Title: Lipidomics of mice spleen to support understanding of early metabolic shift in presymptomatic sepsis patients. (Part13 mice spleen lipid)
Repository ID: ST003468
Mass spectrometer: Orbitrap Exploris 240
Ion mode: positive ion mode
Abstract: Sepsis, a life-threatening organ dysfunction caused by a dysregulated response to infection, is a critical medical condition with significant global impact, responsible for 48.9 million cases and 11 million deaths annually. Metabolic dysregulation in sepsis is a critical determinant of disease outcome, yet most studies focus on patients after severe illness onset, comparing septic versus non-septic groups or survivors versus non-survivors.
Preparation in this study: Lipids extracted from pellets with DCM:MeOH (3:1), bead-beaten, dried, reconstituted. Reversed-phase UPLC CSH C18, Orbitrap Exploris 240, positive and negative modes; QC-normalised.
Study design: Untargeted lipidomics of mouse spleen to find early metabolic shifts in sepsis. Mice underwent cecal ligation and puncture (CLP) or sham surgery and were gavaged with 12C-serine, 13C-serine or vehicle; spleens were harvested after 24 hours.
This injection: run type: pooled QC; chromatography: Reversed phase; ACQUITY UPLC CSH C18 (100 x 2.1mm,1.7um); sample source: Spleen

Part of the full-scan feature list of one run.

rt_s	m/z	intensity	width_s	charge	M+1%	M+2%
811	850.669	1.9e6	7	1	59	-
811	1155.183	1.1e6	5	1	110	106
811	800.652	1.1e6	6	1	48	-
811	1025.263	7.4e5	4	-	-	-
811	1118.349	7.2e5	12	-	-	-
812	802.248	1.8e6	3	1	76	66
812	1217.149	5.9e5	12	-	-	-
812	998.290	5.8e6	5	-	-	-
812	824.653	2.8e6	5	1	50	-
812	1001.289	2.7e6	22	1	56	26
812	782.606	2.7e6	5	1	48	-
812	1284.276	2.4e6	6	1	114	109
812	1446.157	1.8e6	5	1	119	-
812	1296.344	1.7e6	4	1	115	-
812	548.504	1.3e6	5	-	-	-
812	1341.335	1.2e6	6	1	97	65
812	1201.172	6.5e5	3	1	100	-
812	1345.334	4.5e5	3	-	-	-
812	704.559	4.5e5	3	-	-	-
813	980.333	6.4e6	3	1	90	78
813	945.200	3.9e6	3	1	84	77
813	930.224	2.7e6	3	-	-	-
813	929.222	2.7e6	3	-	-	-
813	931.219	2.7e6	3	1	63	38
813	950.285	1.7e6	3	-	-	-
813	1340.335	8.7e5	5	-	-	-
813	1192.240	7.8e5	3	-	-	-
813	834.219	6.6e5	3	-	-	-
813	1105.187	5.9e5	5	-	-	-
813	965.300	4.2e5	3	-	-	-
814	1058.255	5.3e6	6	1	94	96
814	738.549	2.6e6	22	-	-	-
814	1386.193	2.3e6	3	1	121	-
814	1444.253	1.7e6	3	-	-	-
814	758.222	1.3e6	3	-	-	-
814	730.575	3.1e6	4	-	-	-
814	951.290	2.1e6	4	-	-	-
814	1238.263	1.5e6	20	-	-	-
814	879.160	1.4e6	3	-	-	-
814	759.223	1.2e6	3	-	-	-
